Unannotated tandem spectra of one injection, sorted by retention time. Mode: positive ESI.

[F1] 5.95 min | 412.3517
122.045 20
161.096 18
200.146 18
251.235 37
309.169 19
310.308 38
311.308 20
353.266 100
354.271 38
358.272 20

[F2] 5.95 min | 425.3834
107.083 4
122.019 4
122.069 4
133.010 4
243.178 3
302.144 3
320.216 4
322.309 100
323.312 23
365.261 7

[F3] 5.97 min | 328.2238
97.103 12
100.074 13
231.235 9
282.311 8
285.278 18
294.320 18
295.320 7
310.311 17
312.325 100
313.328 28

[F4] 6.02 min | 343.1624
105.034 36
106.037 2
163.075 100
164.079 10
165.080 1
324.321 1
341.354 1

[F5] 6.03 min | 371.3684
105.034 29
163.073 24
169.128 16
177.159 16
310.310 100
311.054 17
311.316 21
354.334 28
355.059 22
369.352 18

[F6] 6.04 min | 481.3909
105.031 22
115.112 39
116.114 13
117.089 18
163.073 18
173.153 100
174.156 16
175.134 15
231.194 20
289.239 11

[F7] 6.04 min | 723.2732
124.078 4
221.137 5
253.032 5
308.211 5
366.134 6
369.222 5
381.109 100
382.110 32
383.111 9
721.465 17

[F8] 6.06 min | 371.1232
105.033 100
163.074 71
164.079 12
164.992 15
191.104 13
283.260 37
310.308 46
311.313 24
354.331 15
368.146 12

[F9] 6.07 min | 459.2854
105.035 9
135.079 15
163.075 34
173.094 10
191.107 100
192.109 9
253.142 9
309.091 13
309.205 23
323.163 10

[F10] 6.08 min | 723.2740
105.032 6
311.224 5
337.213 8
349.226 6
365.134 6
381.108 100
382.113 21
383.108 13
604.209 7
721.464 6

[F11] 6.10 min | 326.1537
149.059 33
209.081 29
237.114 40
267.269 50
285.276 100
286.285 29
301.098 34
303.292 39
310.309 33
324.322 43

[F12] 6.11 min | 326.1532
105.034 41
113.132 28
163.076 23
267.266 51
268.273 30
285.278 93
286.276 30
294.314 19
302.102 23
324.325 100

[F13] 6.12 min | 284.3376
105.068 71
124.118 62
135.116 100
149.129 74
153.128 62
192.188 74
212.102 62
225.054 62
243.227 59
244.227 62

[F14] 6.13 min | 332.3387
105.032 100
149.060 98
150.063 60
151.099 85
183.173 44
240.267 63
243.206 46
254.156 48
294.312 44
312.327 52

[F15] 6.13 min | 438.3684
133.099 34
178.102 38
188.147 38
245.191 34
261.052 34
355.211 36
379.281 100
387.278 38
394.218 38
418.072 36

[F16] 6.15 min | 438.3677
109.098 31
128.989 28
147.116 30
161.104 32
248.997 28
291.702 35
314.177 31
337.229 31
379.289 100
380.276 32

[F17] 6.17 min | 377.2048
131.086 9
182.101 10
297.240 100
298.240 21
299.259 12
346.927 9
356.355 20
357.353 17
374.363 24
375.363 17

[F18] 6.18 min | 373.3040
107.069 41
275.257 24
276.255 26
297.239 21
338.340 46
355.213 22
356.281 22
356.353 100
357.350 49
370.384 24

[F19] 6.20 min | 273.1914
129.070 24
157.102 24
168.090 20
197.132 100
210.105 30
211.114 22
225.130 70
255.173 98
256.178 50
271.191 26

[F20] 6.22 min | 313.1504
91.053 43
92.058 11
121.027 7
149.023 100
149.060 5
150.026 10
205.086 10
271.260 5
307.171 6
311.273 5

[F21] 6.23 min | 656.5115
146.093 33
157.124 63
215.161 100
250.156 35
273.206 35
296.171 33
324.197 35
331.253 41
639.464 41
640.470 39

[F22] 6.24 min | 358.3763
105.033 46
109.075 10
159.971 10
163.075 100
254.096 16
301.139 30
319.148 15
325.327 18
356.190 11
356.376 19

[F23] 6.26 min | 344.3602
105.033 16
163.075 27
164.076 15
283.309 7
296.329 10
301.139 16
309.336 8
326.341 100
327.342 25
328.344 9

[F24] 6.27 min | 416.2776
128.070 6
141.115 7
151.096 26
213.221 5
231.222 4
258.253 4
319.283 100
320.284 29
321.287 8
336.307 5

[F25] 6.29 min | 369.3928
267.001 5
285.009 13
324.325 100
325.329 25
327.197 15
345.205 10
346.215 7
355.068 18
356.064 7
367.104 5

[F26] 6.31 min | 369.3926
266.995 11
268.256 4
268.978 4
285.008 8
324.327 100
325.328 17
345.203 6
355.068 33
356.065 7
367.141 4

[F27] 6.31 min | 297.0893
209.014 24
223.026 24
257.246 46
266.996 23
275.258 18
277.212 21
281.049 100
282.053 51
283.026 33
283.048 20

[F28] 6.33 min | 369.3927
121.101 6
267.002 5
268.261 10
281.054 5
324.325 100
325.327 38
326.330 6
327.195 6
345.210 7
355.071 14

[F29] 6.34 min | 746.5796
131.106 100
173.155 69
189.149 91
231.194 90
269.715 41
270.232 34
449.375 42
450.370 45
466.231 62
729.522 38

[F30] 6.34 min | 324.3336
97.102 43
106.996 23
111.077 21
113.132 19
123.115 21
149.134 19
151.146 19
155.100 20
217.161 19
285.275 100

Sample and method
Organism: Homo sapiens
MS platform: maXis
This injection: material: skin swab
Study: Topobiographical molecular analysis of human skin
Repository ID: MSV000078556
